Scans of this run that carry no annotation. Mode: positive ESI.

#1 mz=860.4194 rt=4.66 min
120.0776:33 129.0998:79 130.1044:22 143.1116:22 155.0762:24 157.0593:24 159.0747:33 185.0885:35 186.1180:25 187.0692:24 201.0810:24 201.1180:41 213.0823:100 214.1119:35 226.1152:46 226.1485:28 229.1129:36 230.1177:48 284.1626:27 300.1801:28 312.1535:29 327.2054:22 385.1640:23 415.1716:34 431.2171:27 471.7386:25 487.2417:73 514.2401:24 577.7766:81 578.2778:75 602.8955:24 609.2798:22 616.2814:34 697.3164:23 699.3800:23 843.4022:26

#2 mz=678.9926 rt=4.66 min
102.0537:26 103.0534:28 104.0513:47 110.0679:47 120.0786:100 129.0988:60 130.0805:20 130.1044:24 136.0714:27 141.1007:25 143.0771:20 155.0790:48 159.0874:24 162.0888:22 169.0922:16 195.1124:23 200.1377:24 201.1175:22 207.1078:33 212.1001:16 213.0813:47 214.1103:16 215.0926:28 215.1360:21 217.0907:25 223.1581:17 226.1548:21 233.1577:18 235.1037:51 236.1060:17 244.1605:77 251.0992:16 251.1491:20 268.1599:20 274.1466:17 427.1745:19

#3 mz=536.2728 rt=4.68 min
104.0508:18 105.0679:4 120.0788:64 121.0812:6 129.0998:12 130.0623:9 130.0831:8 132.0784:10 147.1095:13 158.0930:7 171.1093:14 181.0934:14 185.0894:4 199.1032:11 201.1192:5 203.1129:4 206.0960:47 207.1053:11 217.1279:5 230.1447:9 233.1600:17 245.1245:4 248.1557:31 249.1583:5 251.1166:100 252.1201:15 253.1145:4 261.1547:7 279.1106:17 282.1393:13 330.1746:9 349.2016:14 359.1866:7 428.2430:7 446.2533:42 447.2553:13

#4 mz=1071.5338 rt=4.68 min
104.0553:3 120.0787:4 129.0985:4 181.0895:4 199.1044:4 204.0830:4 248.1544:10 251.1151:9 261.1533:4 279.1112:10 282.1446:6 284.1190:3 300.1501:4 310.1347:3 328.1446:3 348.1308:4 348.1907:4 349.1955:3 359.1892:3 386.1954:5 392.1927:9 428.2458:11 446.2518:67 447.2529:14 461.2097:13 462.2162:3 479.2216:5 514.2490:4 575.3039:4 593.3164:9 608.2767:3 626.2843:3 627.3072:4 680.3464:6 681.3425:4 1071.5334:100

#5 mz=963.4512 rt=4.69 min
112.0833:31 120.0802:40 126.0504:22 129.0992:41 171.0695:23 173.1246:23 175.1152:27 183.1120:24 185.1255:26 186.0711:32 201.1206:50 204.0829:35 207.1081:22 219.1107:21 235.1068:24 243.1000:21 244.0939:22 252.1243:22 307.1337:23 312.1432:39 341.1060:22 358.1263:29 366.1328:26 367.2278:25 446.2628:54 616.3615:22 648.2847:21 777.3456:22 787.4277:100 788.4290:38 842.4177:26 858.4612:51 859.4662:33 860.4771:22 892.9112:23 961.4827:25

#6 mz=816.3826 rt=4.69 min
110.0679:20 120.0770:23 129.0992:31 136.0753:32 144.0613:14 155.0790:27 169.0956:14 172.0564:47 183.1448:14 185.0873:16 186.0856:14 191.1241:17 195.1069:13 197.1196:16 201.1185:20 203.1358:19 211.1452:13 226.1138:27 226.1511:20 229.1205:13 241.0730:18 259.0862:68 261.1505:14 280.1381:13 285.1418:19 301.0999:42 302.1031:18 357.1834:14 360.1280:13 430.1401:100 431.1423:16 432.1428:15 515.2311:17 543.2198:55 614.2576:37 685.3049:16

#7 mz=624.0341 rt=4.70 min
393.9698:3 413.9754:2 455.9854:3 475.9928:3 477.9887:4 540.0053:12 558.0160:4 622.0292:100 624.0310:2

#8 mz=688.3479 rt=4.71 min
104.0527:28 110.0696:22 120.0798:100 121.0835:16 129.1011:64 130.1016:17 136.0754:30 147.1118:26 155.0789:34 156.0815:23 159.0903:26 201.1243:18 207.1116:50 213.0838:15 215.1041:18 217.0945:26 226.1200:20 226.1559:28 227.1052:16 235.1064:38 244.1636:88 245.1635:17 276.1698:17 284.1247:18 302.1491:17 314.1631:17 344.1414:18 348.1318:20 357.2465:15 405.1918:15 427.1915:16 430.2477:26 441.1948:17 443.2276:15 479.2423:18 539.9997:16

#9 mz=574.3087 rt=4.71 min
104.0526:18 110.0704:40 129.1023:83 130.0623:14 130.1035:14 132.0805:27 136.0742:18 159.0916:100 166.0610:40 170.0602:15 183.1503:15 185.0917:14 186.1242:19 187.0813:14 187.1063:17 201.1228:15 209.1393:15 214.1172:22 215.1377:12 220.1078:23 223.1525:18 226.1552:14 227.1054:14 237.1335:65 240.1306:16 244.1654:13 251.1509:24 267.1772:14 284.1225:14 330.1303:13 350.2183:23 351.2230:14 352.1973:19 356.1399:14 451.2623:20 454.2619:15

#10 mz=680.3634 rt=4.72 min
110.0705:52 120.0807:94 129.1021:100 130.1038:30 131.0807:38 136.0761:47 146.0613:36 147.1134:33 155.0855:37 158.0928:36 159.0856:46 173.1295:34 183.1479:47 185.0939:31 186.1237:40 187.1074:61 199.1041:48 200.1406:49 201.1204:36 211.1415:38 213.0863:40 214.1196:45 215.1004:67 217.0791:36 219.1129:52 226.1549:33 227.1035:33 240.1341:30 244.1645:51 255.1453:31 312.1497:29 325.1855:37 326.1737:46 360.1640:30 441.1942:34 490.2331:34

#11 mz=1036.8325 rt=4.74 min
120.0806:28 129.1009:47 175.1201:37 187.0697:65 207.1139:27 219.1128:36 229.1144:41 245.0795:40 288.2023:39 300.1576:39 316.1138:59 359.2398:32 387.1512:43 402.1848:28 446.2682:96 473.1601:36 488.1973:56 616.3734:46 659.3253:26 717.3015:50 730.4283:36 787.4406:100 788.4438:44 789.4399:30 802.3375:30 802.8406:27 858.4764:97 859.4733:55 859.8513:32 860.3513:42 860.8491:35 916.4165:38 951.9227:27 952.4116:37 1005.5465:73 1008.9559:31

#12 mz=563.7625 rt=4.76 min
101.0701:7 102.0561:8 110.0707:38 120.0798:36 129.1007:16 136.0753:37 137.0795:7 155.0793:7 166.0589:16 176.1056:7 192.1011:20 193.0986:11 201.1242:7 207.1226:25 212.1158:8 213.0871:6 217.1314:11 219.1303:6 229.1165:6 235.1183:39 236.1187:6 237.1230:100 238.1263:18 257.1373:11 258.1366:5 265.1174:17 283.1405:6 285.1364:14 338.1886:8 364.1757:8 365.1804:6 382.1479:9 382.1865:18 400.1603:12 401.1600:9 497.2147:16

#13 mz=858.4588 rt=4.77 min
104.0511:10 129.1024:21 181.0970:10 183.1478:10 185.1265:11 199.1064:12 204.0860:12 229.1517:30 230.1164:10 231.0591:10 238.1183:9 242.1140:9 286.1403:9 325.1469:9 343.1575:9 344.1447:15 394.1652:10 400.2247:9 415.1805:17 419.2243:10 480.2555:13 486.2201:9 497.2825:100 498.2849:16 499.2136:12 499.2846:9 510.2382:9 543.2829:10 568.3158:33 569.3146:11 612.2962:10 667.3870:11 768.4366:12 769.4367:19 771.4257:9 858.4685:14

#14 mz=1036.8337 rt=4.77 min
126.0555:17 136.0741:21 138.0549:20 158.0401:21 168.0621:19 195.1165:23 201.1218:22 204.0868:32 211.1384:18 229.1130:18 231.0580:30 274.0881:25 316.1142:27 387.1563:29 388.0983:100 470.2006:17 473.1824:35 501.1840:72 502.1906:30 503.1837:19 532.2394:19 557.1936:21 572.2159:83 573.2171:31 616.3765:20 643.2546:81 644.2549:36 756.3320:35 757.3306:24 787.4344:23 802.8524:18 855.4036:19 856.4149:26 858.4641:22 859.8708:17 997.9147:18

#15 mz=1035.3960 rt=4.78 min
147.1075:8 158.0403:9 185.1230:7 201.1152:6 203.0599:6 231.0551:27 256.1575:10 273.0617:19 355.2208:6 360.0938:7 370.0741:7 388.0865:68 389.0921:17 426.1343:6 455.1618:6 473.1727:30 474.1729:12 501.1670:92 502.1693:20 503.1692:8 555.1727:9 572.2020:100 573.2056:27 574.2082:7 643.2362:79 644.2383:27 645.2358:6 756.3140:34 757.3161:12 758.3190:7 855.3775:11 856.3845:6 887.2808:6 971.3809:7 1001.3140:6 1035.3922:35

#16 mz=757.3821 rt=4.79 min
110.0673:11 120.0766:12 129.0982:19 136.0709:12 146.0594:27 169.1269:7 171.1081:9 173.0512:12 174.0531:20 175.1109:14 185.0835:7 213.0802:19 215.0937:8 215.1365:10 226.1471:13 240.1251:9 258.1380:9 270.0940:8 286.1332:11 289.0768:43 346.0956:100 347.0994:23 348.0925:14 397.1996:9 413.1647:8 431.1823:18 459.1751:51 461.1772:9 478.7653:16 479.2664:17 559.2492:8 560.3320:10 631.3670:10 744.4490:10 745.4462:10 757.3770:16

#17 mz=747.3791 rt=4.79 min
110.0673:25 120.0759:43 129.0983:76 159.0726:94 169.0892:41 169.1300:23 173.1269:30 185.0885:33 187.0986:24 201.1168:37 205.0901:56 224.0957:26 254.1417:38 258.1354:59 284.1490:28 286.1685:35 313.1407:51 318.1739:33 323.1576:25 325.1829:24 331.1560:25 341.1683:56 344.1830:26 359.1807:35 367.1866:26 384.2092:27 394.1929:31 402.2217:25 412.2049:100 413.2106:24 430.2148:73 444.2291:70 515.3035:27 525.2908:26 543.3011:33 544.3038:39

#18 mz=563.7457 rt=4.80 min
101.0670:18 110.0679:67 120.0761:28 129.0981:74 132.0818:16 136.0699:67 156.0961:14 166.0558:17 174.0859:14 175.1135:21 183.1099:17 185.0855:20 192.0945:17 199.0981:15 201.1171:36 207.1210:17 217.1264:14 223.1498:14 229.1096:20 231.1037:16 235.1092:33 237.1156:100 238.1202:31 244.1585:25 265.1088:26 382.1346:15 382.1784:36 383.1792:14 400.1523:21 401.1579:15 428.1566:16 485.2300:19 497.1999:26 498.1922:15 513.2388:15 535.2696:20

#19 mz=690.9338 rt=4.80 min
110.0673:12 120.0755:14 129.0981:21 130.0450:47 143.0764:18 157.1285:30 158.0387:74 171.1432:23 185.1218:58 185.1585:37 187.0999:13 201.1165:20 203.0602:31 213.1528:28 229.1103:16 231.0530:86 232.0563:12 256.1575:100 273.0625:95 284.1890:24 298.1302:12 300.1436:15 324.0717:15 327.2269:15 342.0866:15 344.1319:13 355.2199:28 360.0908:19 370.0749:21 388.0856:84 389.0902:15 426.1338:26 473.1718:22 501.1649:32 502.1672:18 572.2018:27

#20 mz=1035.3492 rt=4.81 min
158.0325:12 185.1121:6 201.1081:4 203.0495:5 231.0427:27 232.0443:4 256.1451:9 273.0504:15 284.1736:4 342.0670:6 355.2053:6 360.0749:8 370.0602:5 388.0692:59 389.0704:14 426.1150:6 455.1402:4 473.1501:36 474.1522:11 483.1349:6 501.1449:73 502.1467:19 554.1633:5 555.1497:5 572.1757:100 573.1783:25 574.1816:4 643.2068:74 644.2114:23 645.2121:8 756.2829:27 757.2866:9 855.3418:11 856.3474:5 1002.2710:4 1035.3513:27

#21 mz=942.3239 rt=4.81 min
120.0712:8 158.0325:13 185.1134:12 197.0269:7 203.0504:8 204.0704:11 231.0441:35 256.1476:12 273.0497:27 274.0706:7 342.0666:6 369.0978:13 370.0601:14 370.1008:7 388.0688:85 389.0719:14 473.1515:40 474.1545:8 501.1439:100 502.1477:21 554.1659:8 557.1426:7 572.1765:94 573.1770:27 643.2079:68 644.2087:19 701.1882:10 756.2828:30 757.2838:11 787.3796:6 815.2231:9 855.3469:9 856.3419:8 930.2406:15 931.2437:9 942.3226:9

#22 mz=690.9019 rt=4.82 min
110.0621:22 120.0716:30 129.0919:51 130.0395:49 136.0650:20 143.0710:24 157.1219:40 158.0324:100 169.0820:16 171.1362:24 185.1133:82 185.1509:38 201.1069:23 203.0504:54 211.1260:17 213.0684:26 213.1423:27 229.1003:24 231.0430:89 256.1466:72 257.1487:21 273.0502:66 274.0552:18 284.1760:26 298.1133:16 300.1353:19 342.0647:24 355.2048:36 370.0625:17 388.0688:91 426.1137:41 473.1491:34 501.1423:57 502.1498:18 572.1751:27 643.2081:19

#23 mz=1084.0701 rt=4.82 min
120.0728:37 126.0426:22 136.0638:48 155.0695:19 175.1035:24 201.0744:21 207.0962:100 208.0991:20 230.0912:20 235.0896:50 236.0911:26 261.1020:20 280.1519:23 293.0898:27 314.1231:20 364.1218:45 375.2004:34 435.1545:34 549.2554:31 550.1692:32 611.7217:20 620.2926:24 621.2012:21 646.2064:19 735.3117:30 736.3051:43 760.7773:20 864.3367:26 873.7812:21 935.3741:20 960.5188:22 982.3481:26 1040.8873:22 1041.3774:26 1082.4253:23 1084.0724:34

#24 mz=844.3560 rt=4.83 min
120.0739:29 129.0913:63 131.0703:31 136.0634:37 147.1002:25 159.0733:28 171.1005:46 181.0856:24 199.0902:52 201.1068:25 213.1057:31 218.1334:25 226.0994:28 241.0714:32 243.1232:47 255.0890:26 259.0863:31 271.1197:47 273.0970:25 289.1629:33 302.1244:29 314.1110:31 327.1432:29 330.1143:88 330.1481:32 340.1343:34 358.1451:52 383.1756:31 384.1573:30 401.1833:100 402.1846:34 411.1678:28 429.1743:94 430.1866:33 572.1760:29 701.2973:34

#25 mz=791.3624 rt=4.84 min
110.0628:17 129.0928:27 159.0802:31 164.1053:7 166.0487:45 167.0535:6 173.0783:8 186.1092:20 201.1089:6 209.1235:24 220.0911:22 223.1381:9 227.0860:12 232.1236:13 237.1165:100 238.1192:18 240.1179:9 251.1318:14 258.1261:7 315.1071:8 350.1925:35 352.1705:11 355.1502:10 356.1194:7 372.1761:11 380.1711:7 416.2332:15 433.2196:7 451.2328:18 452.2377:7 596.2743:7 602.2820:11 659.2981:48 660.2997:16 673.3152:7 758.3642:12

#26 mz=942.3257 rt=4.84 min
129.0911:15 158.0343:32 159.0632:15 169.0854:17 175.1117:12 186.0609:17 187.0597:14 201.0700:12 204.0708:28 216.0833:14 227.0849:14 229.1036:16 231.0429:24 233.0807:12 237.1145:14 240.1169:20 273.0499:40 274.0711:21 360.0748:13 370.0660:13 388.0691:96 389.0717:16 455.1411:16 473.1543:21 501.1464:100 502.1505:31 572.1779:79 573.1852:21 574.1806:14 643.2104:60 644.2163:18 756.2821:33 757.2847:12 815.2258:14 856.4066:17 930.2456:16

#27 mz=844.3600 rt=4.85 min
104.0435:36 110.0627:56 120.0708:100 129.0925:82 155.0695:56 159.0701:29 159.1026:35 169.1182:36 173.1152:53 175.1050:34 186.1109:73 187.0911:56 195.0991:32 199.0953:36 201.1083:31 216.1235:29 226.1001:56 226.1395:43 238.1353:32 240.0786:40 243.1225:35 244.1445:37 258.1237:31 259.0830:36 260.0903:29 271.1189:38 289.1665:35 330.1189:31 401.1833:34 427.1649:29 429.1750:32 527.2464:37 657.2222:30 659.3031:39 673.2888:29 812.3721:37

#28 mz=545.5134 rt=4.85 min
102.0610:33 110.0618:47 121.0765:25 129.0932:82 130.0615:31 130.0927:33 133.0765:100 134.0783:28 138.0594:28 141.0900:28 143.1093:32 146.0855:28 155.0838:32 157.1224:27 158.0817:31 159.0804:52 166.0499:58 170.0484:35 173.0791:35 175.0827:26 177.0981:59 186.1096:47 209.1237:36 220.0905:28 221.1207:26 227.0837:31 229.1002:33 237.1169:80 238.1193:33 240.1167:35 252.1366:29 265.1519:42 285.1455:27 342.1382:26 343.1710:27 350.1951:60

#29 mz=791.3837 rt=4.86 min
110.0658:17 129.0960:33 159.0836:29 164.1096:6 166.0526:40 173.0827:8 175.1105:8 186.1146:19 209.1286:18 220.0968:22 223.1441:7 227.0912:11 232.1288:7 237.1228:100 238.1260:11 240.1219:10 251.1372:13 254.1366:6 345.2064:6 350.2013:37 351.2038:7 352.1812:7 356.1279:9 372.1846:10 380.1740:7 416.2420:18 451.2440:24 452.2464:6 471.2487:6 602.2947:12 659.3143:45 660.3153:14 750.3569:6 758.3766:13 759.3790:8 791.3833:6

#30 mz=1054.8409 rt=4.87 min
110.0652:8 129.0948:10 159.0837:14 166.0524:14 185.1192:5 209.1287:13 210.1356:6 215.1257:5 220.0947:35 232.1269:5 237.1228:100 238.1250:13 251.1378:5 345.2079:6 350.2020:46 351.2025:10 352.1814:10 356.1278:11 372.1840:6 380.1721:14 416.2420:11 423.2470:6 430.1775:4 433.2317:8 451.2421:35 452.2483:10 659.3190:6 721.8482:6 739.3688:5 831.9037:7 843.3974:5 843.8952:5 887.4158:9 924.4423:7 1003.4395:6 1054.8452:41

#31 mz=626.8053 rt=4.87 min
110.0655:12 120.0762:8 129.0959:31 141.0938:9 157.1273:8 159.0832:11 171.1059:9 173.1180:7 175.1084:8 183.1355:7 185.0786:13 186.0765:7 186.1153:8 187.0985:15 200.1265:9 201.1138:14 203.1316:7 214.1049:10 226.1433:9 228.1189:7 237.1227:18 300.1364:9 339.1519:8 387.1902:7 416.2386:7 457.9646:7 518.2469:7 540.9801:9 541.9847:17 558.9900:8 559.9902:7 602.2982:7 622.0048:7 623.0016:21 624.0018:100 625.0041:16

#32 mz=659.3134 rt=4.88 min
110.0644:53 120.0761:22 129.0955:100 130.0633:28 132.0728:22 136.0703:27 137.0706:21 141.0932:22 145.0549:21 159.0827:31 166.0513:21 173.1181:19 183.1401:27 185.0831:23 185.1175:19 186.1144:26 187.0977:25 199.0934:24 201.1128:82 204.1330:19 209.1180:20 212.0929:29 220.0967:26 226.1422:36 227.1147:21 244.0836:21 272.1549:19 310.1286:19 315.1881:23 326.1542:30 372.1883:25 441.1755:26 472.2420:21 601.9918:27 641.3044:23 659.3142:28

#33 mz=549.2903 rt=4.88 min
102.0619:20 110.0636:34 115.0450:19 120.0761:46 124.0731:44 129.0941:72 130.0553:24 133.0785:100 136.0674:29 143.1211:22 144.0710:38 155.0709:24 155.0917:23 157.0888:21 159.0823:27 164.0589:19 166.0822:33 167.0858:20 171.0701:18 177.1033:34 181.0537:21 185.0802:18 187.1003:20 199.0959:22 201.1146:27 212.1275:19 213.0766:33 217.0700:21 223.0622:18 226.1363:20 264.1264:18 300.1878:25 328.1240:18 341.1613:23 479.2169:19 507.2527:22

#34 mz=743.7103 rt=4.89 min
129.0987:43 131.0784:27 145.0927:13 159.0770:34 173.0872:24 175.1151:14 183.1079:19 186.1189:29 201.1181:30 213.1179:14 215.1063:11 232.1342:17 244.0879:18 245.0692:17 254.1434:24 258.1383:40 272.1585:15 286.1677:12 300.1636:11 313.1437:15 313.1782:11 315.1200:16 341.1744:24 345.2161:11 359.1841:24 372.1939:14 412.2077:29 416.2504:23 430.2187:23 525.2902:12 543.3022:15 602.3098:28 603.3138:10 613.3139:12 659.3300:100 660.3327:37

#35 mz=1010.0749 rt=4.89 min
129.0986:11 158.0425:29 175.1115:8 185.1227:29 201.1169:11 203.0610:19 231.0535:44 255.1393:8 256.1570:31 272.1628:9 273.0645:42 284.1906:9 343.2018:40 355.2195:10 360.0965:12 370.0835:11 388.0883:97 389.0926:18 458.2250:15 459.2284:10 473.1760:43 474.1800:8 483.1618:12 501.1702:94 502.1758:28 572.2067:100 573.2106:29 630.2695:8 643.2418:60 644.2426:24 701.3073:18 756.3221:31 757.3216:11 855.3952:18 905.3878:8 1010.0665:13

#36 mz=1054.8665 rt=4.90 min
111.0685:13 116.0867:13 159.0875:26 166.0584:25 197.1220:12 204.0784:12 209.1350:34 212.1414:14 215.1330:16 220.1020:20 237.1290:100 238.1294:15 245.8717:11 251.1441:12 350.2105:62 351.2132:26 355.1711:15 372.1929:13 380.1846:24 386.2386:12 433.2446:15 451.2507:43 455.1701:12 460.2392:12 487.2815:13 519.2499:13 659.3257:16 682.3416:11 741.3543:15 750.3734:15 759.3917:12 773.3835:14 887.4469:14 975.5050:11 993.8168:12 1054.8687:52

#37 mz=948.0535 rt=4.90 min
129.0975:9 130.0476:10 158.0407:15 169.0916:10 185.1239:14 195.1095:11 199.1011:12 203.0607:9 229.1127:10 231.0553:39 256.1596:22 272.1656:10 273.0633:26 274.0638:11 342.0851:12 343.2010:37 344.2062:10 360.0947:14 370.0780:11 388.0892:100 389.0904:20 458.2222:17 473.1767:47 501.1684:82 502.1736:10 572.2055:78 573.2058:28 574.2216:12 643.2416:58 644.2471:20 701.2968:10 702.3049:10 756.3275:16 757.3262:9 855.3888:13 945.3543:10

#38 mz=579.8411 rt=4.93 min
110.0713:34 120.0799:61 121.0863:24 129.1016:100 133.0848:95 136.0751:32 141.0999:26 143.1147:20 144.0768:89 146.0971:25 155.0991:52 166.0882:91 167.0868:21 173.1288:32 177.1105:85 178.1139:25 185.1651:27 187.0728:24 188.1013:32 197.1263:27 201.1203:33 213.0871:30 217.1337:35 221.1397:44 225.0997:23 226.1593:24 227.0701:30 231.0916:27 232.1312:24 236.1143:22 245.0726:22 312.1521:30 419.2196:21 440.2512:21 494.3031:22

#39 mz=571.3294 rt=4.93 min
102.0671:24 110.0711:17 120.0807:37 122.0724:13 124.0799:14 129.1015:41 131.0747:18 133.0861:100 144.0756:42 145.0614:12 146.0920:13 147.0770:14 155.0928:13 159.0762:17 166.0861:19 168.0719:11 177.1107:76 178.1134:12 183.1483:11 185.0524:11 188.1034:12 196.0618:14 199.1020:11 199.1209:18 201.1200:14 211.1494:13 214.1167:12 221.1381:15 227.1508:11 235.1398:12 256.1413:11 303.1442:11 330.1282:18 429.1884:13 568.3284:11 569.3040:20

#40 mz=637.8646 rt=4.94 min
110.0700:25 112.0852:17 120.0797:30 129.1021:95 136.0769:26 147.1125:23 153.1015:17 155.0808:17 156.0801:16 159.0921:36 169.0945:18 171.1487:42 175.1178:41 181.0990:16 185.0883:16 199.1398:20 199.1801:95 200.1388:26 201.1238:23 213.0878:16 213.1591:32 221.1278:25 226.1177:24 226.1560:24 227.1003:23 227.1749:100 228.1770:37 245.0730:16 256.1401:20 284.1357:39 290.1571:16 313.1489:17 325.1905:15 326.2425:34 344.1833:24 367.1775:16

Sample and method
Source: Homo sapiens
Instrument: maXis
Material: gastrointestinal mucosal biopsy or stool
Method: aqueous extract, maXis
Title: Human dataset
